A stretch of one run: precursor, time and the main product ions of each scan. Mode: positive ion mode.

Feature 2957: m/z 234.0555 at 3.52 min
45.0364 | 14 / 55.0563 | 28 / 83.0515 | 21 / 89.0607 | 14 / 91.0573 | 28 / 93.0759 | 14 / 98.9778 | 14 / 101.0663 | 21 /
103.0583 | 28 / 107.0540 | 21 / 111.0456 | 69 / 120.0830 | 100 / 123.0596 | 14 / 127.0767 | 14 / 130.0725 | 14 / 132.9769 | 14 /
155.0753 | 36 / 173.0830 | 21 / 174.0347 | 14 / 191.1634 | 28 / 202.0377 | 21 / 207.0343 | 21

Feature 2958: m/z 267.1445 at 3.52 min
72.0809 | 33 / 74.0631 | 100 / 84.0432 | 67 / 85.0330 | 33 / 92.8659 | 33 / 98.9875 | 100 / 110.9864 | 33 / 115.0682 | 33 /
116.0835 | 67 / 119.0671 | 33 / 120.0922 | 67 / 136.0673 | 100 / 137.0708 | 33 / 138.0730 | 33 / 148.0632 | 33 / 149.0705 | 67 /
150.0622 | 33 / 152.0589 | 67 / 155.0735 | 33 / 164.0320 | 33 / 176.0651 | 33 / 191.1595 | 67

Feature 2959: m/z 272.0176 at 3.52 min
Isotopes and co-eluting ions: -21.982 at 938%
75.0326 | 67 / 85.0304 | 67 / 98.9750 | 33 / 123.0767 | 33 / 136.0607 | 33 / 138.0532 | 33 / 142.9422 | 33 / 148.1316 | 33 /
152.0762 | 33 / 157.0821 | 33 / 162.8660 | 29 / 163.9636 | 29 / 165.9908 | 33 / 168.9918 | 33 / 171.9883 | 33 / 181.9901 | 67 /
190.0128 | 100 / 198.9652 | 33 / 208.0263 | 33 / 212.9462 | 33 / 213.1123 | 67 / 224.0131 | 33

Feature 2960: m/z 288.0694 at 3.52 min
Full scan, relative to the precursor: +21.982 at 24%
61.0091 | 24 / 72.0845 | 12 / 86.1029 | 12 / 95.0838 | 12 / 97.0341 | 12 / 123.0487 | 12 / 127.0244 | 24 / 136.0706 | 100 /
137.0708 | 61 / 150.8085 | 12 / 152.0572 | 49 / 153.0692 | 49 / 155.0823 | 12 / 168.0522 | 12 / 180.0312 | 12 / 187.0009 | 12 /
190.0090 | 12 / 199.1635 | 12 / 204.0362 | 24 / 228.9515 | 12 / 244.0789 | 12 / 248.8512 | 12

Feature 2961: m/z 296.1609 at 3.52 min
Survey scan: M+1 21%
46.0674 | 6 / 47.9219 | 3 / 60.0829 | 6 / 85.0291 | 100 / 87.0457 | 6 / 102.0691 | 3 / 109.0671 | 13 / 129.0775 | 3 /
133.0871 | 3 / 135.0463 | 13 / 136.0657 | 6 / 137.0658 | 3 / 144.1106 | 3 / 149.0327 | 6 / 153.0588 | 10 / 178.9091 | 3 /
180.1878 | 3 / 223.9353 | 3 / 235.9644 | 3 / 237.0775 | 6 / 255.0323 | 3 / 263.1760 | 3

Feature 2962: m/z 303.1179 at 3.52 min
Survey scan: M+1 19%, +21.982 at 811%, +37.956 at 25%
135.0332 | 7 / 152.0624 | 100

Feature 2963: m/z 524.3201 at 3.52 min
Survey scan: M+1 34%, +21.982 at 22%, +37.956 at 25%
54.9042 | 3 / 69.0728 | 6 / 83.0912 | 3 / 95.0920 | 3 / 97.1048 | 3 / 106.0486 | 3 / 121.1046 | 3 / 135.0414 | 6 /
152.0589 | 31 / 190.0012 | 3 / 234.1739 | 3 / 247.2619 | 3 / 256.9751 | 6 / 265.2662 | 6 / 266.2720 | 3 / 269.2800 | 3 /
319.9830 | 3 / 325.2840 | 3 / 332.0612 | 3 / 339.3068 | 100 / 352.2922 | 3 / 361.0694 | 3

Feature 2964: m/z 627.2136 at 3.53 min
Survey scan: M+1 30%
116.8494 | 7 / 127.1068 | 7 / 150.8586 | 7 / 152.0659 | 7 / 174.0402 | 100 / 181.0150 | 7 / 237.0213 | 7 / 324.8127 | 7 /
325.1092 | 37 / 333.8409 | 7 / 339.2990 | 26 / 393.8456 | 6 / 395.4705 | 6 / 396.1359 | 6 / 397.4321 | 6 / 438.9655 | 7 /
451.2104 | 7 / 466.2358 | 7 / 513.6833 | 7 / 575.6378 | 7 / 596.8188 | 7 / 614.6661 | 7

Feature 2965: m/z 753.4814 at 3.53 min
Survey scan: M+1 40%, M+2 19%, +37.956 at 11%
125.0082 | 5 / 159.9930 | 5 / 174.0476 | 9 / 184.0797 | 19 / 277.9860 | 5 / 325.1041 | 9 / 346.7013 | 5 / 415.9980 | 4 /
449.7875 | 5 / 461.1547 | 5 / 510.0364 | 5 / 582.1909 | 5 / 608.8959 | 5 / 613.4925 | 5 / 631.9388 | 5 / 649.8378 | 5 /
666.4438 | 5 / 675.4901 | 23 / 694.3911 | 5 / 709.5006 | 19 / 751.1177 | 5 / 753.4846 | 100

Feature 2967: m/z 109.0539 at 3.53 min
41.0569 | 86 / 43.0305 | 86 / 46.9222 | 86 / 48.0066 | 86 / 53.0130 | 86 / 55.9179 | 86 / 59.9294 | 86 / 62.0287 | 86 /
66.0625 | 86 / 72.0320 | 86 / 79.1124 | 100 / 81.0479 | 86 / 86.1068 | 86 / 87.9963 | 86 / 88.9136 | 86 / 89.8969 | 86 /
91.0331 | 86 / 93.0501 | 86 / 95.9931 | 86 / 102.0436 | 86 / 105.0279 | 86 / 106.0689 | 86

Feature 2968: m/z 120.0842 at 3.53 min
42.0334 | 21 / 44.0702 | 21 / 44.9223 | 21 / 46.0579 | 21 / 50.9873 | 21 / 52.0190 | 25 / 56.0493 | 25 / 57.8908 | 21 /
58.0684 | 100 / 59.0784 | 25 / 60.0807 | 25 / 61.0255 | 25 / 63.0065 | 21 / 65.0158 | 25 / 69.0926 | 21 / 70.0703 | 21 /
72.0475 | 21 / 73.8769 | 21 / 74.9036 | 25 / 102.0961 | 50 / 103.0569 | 25 / 120.0845 | 25

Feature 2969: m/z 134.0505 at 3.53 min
42.0361 | 8 / 43.0176 | 3 / 44.0515 | 21 / 44.9826 | 8 / 47.0098 | 3 / 54.0340 | 3 / 57.9892 | 16 / 58.9963 | 95 /
61.0157 | 8 / 62.9920 | 3 / 64.0100 | 3 / 64.9297 | 8 / 66.0419 | 3 / 66.9082 | 3 / 68.0685 | 3 / 71.0205 | 3 /
72.0535 | 3 / 74.0607 | 4 / 76.0243 | 4 / 77.9988 | 3 / 86.9920 | 12 / 88.0240 | 100

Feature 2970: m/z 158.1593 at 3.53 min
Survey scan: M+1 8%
41.0380 | 10 / 43.0554 | 10 / 46.0645 | 30 / 54.9865 | 20 / 56.9663 | 20 / 57.0703 | 30 / 57.9357 | 10 / 58.0652 | 100 /
69.0693 | 20 / 70.0644 | 20 / 71.9533 | 10 / 72.0833 | 20 / 72.9618 | 10 / 79.0562 | 10 / 81.0719 | 20 / 84.0445 | 10 /
85.0693 | 10 / 86.9199 | 10 / 88.0240 | 20 / 98.0947 | 10 / 98.9791 | 40 / 130.0677 | 20

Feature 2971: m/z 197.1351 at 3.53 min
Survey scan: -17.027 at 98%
46.0664 | 8 / 110.0379 | 23 / 134.0519 | 3 / 135.0332 | 46 / 152.0607 | 100

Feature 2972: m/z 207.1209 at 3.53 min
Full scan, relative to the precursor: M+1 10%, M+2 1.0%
42.0343 | 8 / 79.0549 | 6 / 93.0718 | 4 / 103.0569 | 27 / 107.0510 | 10 / 120.0830 | 100 / 131.0521 | 7 / 152.0641 | 3 /
161.1095 | 3

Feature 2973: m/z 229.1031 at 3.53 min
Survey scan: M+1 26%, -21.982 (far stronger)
42.0361 | 6 / 51.9805 | 6 / 53.0407 | 5 / 56.0504 | 5 / 77.0214 | 6 / 79.0524 | 6 / 93.0705 | 6 / 99.0435 | 6 /
103.0554 | 23 / 107.0554 | 6 / 120.0860 | 100 / 120.9639 | 6 / 127.0609 | 6 / 131.0537 | 11 / 144.0819 | 11 / 146.9282 | 6 /
147.1208 | 5 / 148.0359 | 5 / 152.0624 | 6 / 154.1648 | 5 / 155.9884 | 5 / 161.1113 | 6

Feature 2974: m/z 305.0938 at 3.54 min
46.0664 | 50 / 70.0680 | 50 / 146.9197 | 50 / 152.0641 | 50 / 153.0588 | 50 / 154.0584 | 50 / 158.0488 | 50 / 178.8978 | 100 /
186.9028 | 43 / 188.8001 | 43 / 191.1090 | 43 / 196.0225 | 43 / 199.0386 | 43 / 200.0610 | 100 / 200.1942 | 43 / 201.0740 | 43 /
214.0324 | 50 / 222.8871 | 50 / 227.0586 | 50 / 228.1336 | 50 / 287.0875 | 100 / 288.0837 | 100

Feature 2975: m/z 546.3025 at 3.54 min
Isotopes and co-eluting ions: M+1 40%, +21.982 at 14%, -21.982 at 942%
69.0366 | 33 / 208.0060 | 100 / 336.8210 | 29 / 339.3042 | 33 / 340.6569 | 29 / 341.7446 | 29 / 346.1546 | 33 / 347.6571 | 33 /
350.7402 | 29 / 352.3845 | 29 / 360.6716 | 29 / 360.9866 | 29 / 361.2884 | 33 / 363.8172 | 29 / 364.3508 | 29 / 364.7265 | 29 /
368.6799 | 33 / 371.8493 | 33 / 394.7609 | 33 / 459.2674 | 33 / 510.0681 | 33 / 516.2570 | 33

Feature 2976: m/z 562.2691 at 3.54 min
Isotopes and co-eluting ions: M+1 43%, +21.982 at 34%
42.0689 | 10 / 72.0618 | 10 / 145.1331 | 10 / 223.9900 | 10 / 277.8969 | 10 / 292.2660 | 10 / 339.2990 | 10 / 342.4256 | 9 /
343.0266 | 9 / 354.2336 | 9 / 355.8808 | 9 / 356.3767 | 9 / 360.4074 | 9 / 361.0694 | 9 / 362.8689 | 9 / 364.8151 | 9 /
366.7934 | 9 / 410.4130 | 10 / 439.0450 | 10 / 447.0199 | 10 / 457.2186 | 100 / 475.2368 | 41

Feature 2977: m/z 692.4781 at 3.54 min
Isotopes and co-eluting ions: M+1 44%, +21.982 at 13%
184.0816 | 100 / 335.1723 | 16 / 377.6523 | 16 / 395.7137 | 16 / 415.3447 | 33 / 415.7343 | 14 / 416.3305 | 14 / 420.2309 | 14 /
421.2023 | 14 / 424.0858 | 14 / 425.1949 | 14 / 428.9269 | 14 / 429.2792 | 14 / 432.7015 | 14 / 433.4005 | 14 / 433.9976 | 14 /
436.0582 | 14 / 457.2307 | 33 / 464.8531 | 14 / 475.2460 | 33 / 487.1022 | 16 / 525.3945 | 16

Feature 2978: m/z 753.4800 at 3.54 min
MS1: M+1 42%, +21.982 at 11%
86.0990 | 3 / 133.0952 | 7 / 184.0816 | 20 / 355.6846 | 3 / 497.6048 | 3 / 512.5755 | 3 / 519.9485 | 3 / 547.2516 | 3 /
609.4439 | 3 / 611.5030 | 3 / 616.4479 | 3 / 636.0153 | 3 / 650.3000 | 3 / 665.8526 | 3 / 666.4584 | 3 / 675.5083 | 17 /
691.8197 | 3 / 692.4630 | 7 / 696.7076 | 3 / 709.4969 | 10 / 751.1486 | 3 / 753.4807 | 100

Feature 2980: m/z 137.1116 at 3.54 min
40.9696 | 9 / 42.0370 | 10 / 43.9490 | 9 / 46.0016 | 9 / 49.0521 | 9 / 53.0447 | 9 / 54.0319 | 9 / 54.9583 | 9 /
57.0087 | 9 / 63.0389 | 9 / 65.0180 | 9 / 67.0312 | 31 / 78.0398 | 10 / 82.0415 | 21 / 83.0246 | 10 / 92.0307 | 10 /
93.0122 | 10 / 94.0724 | 42 / 110.0379 | 100 / 119.0410 | 86 / 120.0429 | 42 / 122.0856 | 10

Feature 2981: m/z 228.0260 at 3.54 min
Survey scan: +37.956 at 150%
57.9645 | 50 / 67.0542 | 100 / 72.0821 | 50 / 76.0108 | 43 / 77.0707 | 43 / 78.9849 | 43 / 82.0339 | 50 / 82.9760 | 50 /
92.0281 | 50 / 94.0655 | 50 / 98.9791 | 100 / 104.0106 | 50 / 112.0505 | 50 / 112.9254 | 50 / 113.9837 | 43 / 133.8306 | 43 /
137.0724 | 43 / 143.0043 | 43 / 145.1534 | 43 / 145.9248 | 50 / 210.0765 | 50 / 225.8320 | 50

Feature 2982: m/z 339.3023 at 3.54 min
98.9777 | 46 / 152.0658 | 6 / 198.9651 | 4 / 214.9668 | 4 / 256.9751 | 100 / 274.9901 | 5

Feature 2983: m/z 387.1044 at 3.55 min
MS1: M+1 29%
74.0740 | 16 / 86.1016 | 16 / 98.9763 | 32 / 136.0656 | 100 / 229.1067 | 16 / 240.9819 | 32 / 247.1072 | 32 / 255.9398 | 16 /
256.9796 | 64 / 259.8714 | 16 / 265.1540 | 14 / 269.9399 | 16 / 273.0940 | 16 / 274.9924 | 16 / 283.9836 | 16 / 285.9337 | 16 /
291.1090 | 16 / 327.9737 | 16 / 336.9086 | 16 / 369.1036 | 32 / 371.0312 | 32 / 379.1311 | 16

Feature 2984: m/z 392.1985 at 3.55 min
71.0904 | 33 / 113.0942 | 33 / 116.0698 | 67 / 120.0875 | 67 / 136.0705 | 33 / 137.0576 | 33 / 149.0224 | 100 / 150.0363 | 67 /
247.9031 | 33 / 254.9156 | 33 / 264.9732 | 29 / 267.9901 | 29 / 271.3063 | 29 / 271.9479 | 29 / 274.9597 | 29 / 275.1835 | 29 /
275.8484 | 29 / 276.2009 | 29 / 276.7617 | 29 / 278.2155 | 29 / 279.1493 | 29 / 350.9560 | 33

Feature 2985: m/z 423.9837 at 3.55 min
43.0139 | 50 / 83.8681 | 50 / 111.9493 | 50 / 121.0242 | 50 / 129.1046 | 50 / 143.1421 | 50 / 239.1615 | 50 / 240.9885 | 100 /
258.9343 | 50 / 265.9922 | 50 / 270.2517 | 43 / 271.7115 | 43 / 274.1005 | 43 / 276.0701 | 43 / 294.8809 | 50 / 297.8447 | 50 /
300.9500 | 100 / 309.8898 | 50 / 341.9810 | 100 / 364.0316 | 50 / 379.8895 | 50 / 406.2809 | 50

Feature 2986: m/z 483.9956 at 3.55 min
143.9942 | 50 / 231.0551 | 50 / 250.0475 | 50 / 256.9728 | 50 / 259.9348 | 50 / 317.2085 | 50 / 324.0583 | 50 / 325.9915 | 100 /
327.2894 | 43 / 330.9404 | 43 / 332.0611 | 43 / 332.3070 | 43 / 335.0951 | 43 / 336.0115 | 43 / 338.9341 | 50 / 339.9568 | 43 /
341.9862 | 100 / 342.7013 | 43 / 364.9868 | 50 / 383.0241 | 50 / 439.9700 | 50 / 443.0085 | 50

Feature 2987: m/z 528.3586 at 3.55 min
77.0325 | 100 / 176.0837 | 100 / 185.9530 | 100 / 327.2360 | 86 / 332.0893 | 86 / 333.1838 | 86 / 336.8441 | 100 / 337.7501 | 86 /
338.9030 | 100 / 340.3041 | 86 / 340.9318 | 86 / 342.3345 | 86 / 343.0916 | 86 / 396.2813 | 100 / 406.1704 | 100 / 416.7004 | 100 /
427.9378 | 100 / 463.2756 | 100 / 467.9913 | 100 / 484.8868 | 100 / 498.4514 | 100 / 528.3654 | 100

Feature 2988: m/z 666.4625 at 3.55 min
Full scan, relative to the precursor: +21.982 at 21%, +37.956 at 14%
178.1279 | 5 / 183.9309 | 5 / 184.0777 | 100 / 185.0705 | 5 / 212.9666 | 5 / 226.9082 | 5 / 232.0945 | 5 / 236.1846 | 5 /
239.8619 | 5 / 247.1845 | 5 / 292.3428 | 5 / 301.2670 | 5 / 302.8253 | 5 / 311.9293 | 5 / 325.7099 | 10 / 331.0145 | 5 /
342.9406 | 5 / 347.1200 | 5 / 355.6898 | 5 / 383.1506 | 10 / 389.3291 | 10 / 666.4582 | 73

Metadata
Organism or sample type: Homo sapiens
Instrument: ABI Sciex 6600 TripleTOF
Material: breast cancer cells
Genotype: wild type
Strain: MCF-7
Sample: chromatography: Reversed phase; ACQUITY UPLC BEH Amide (100 x 2.1mm,1.7um)
Study: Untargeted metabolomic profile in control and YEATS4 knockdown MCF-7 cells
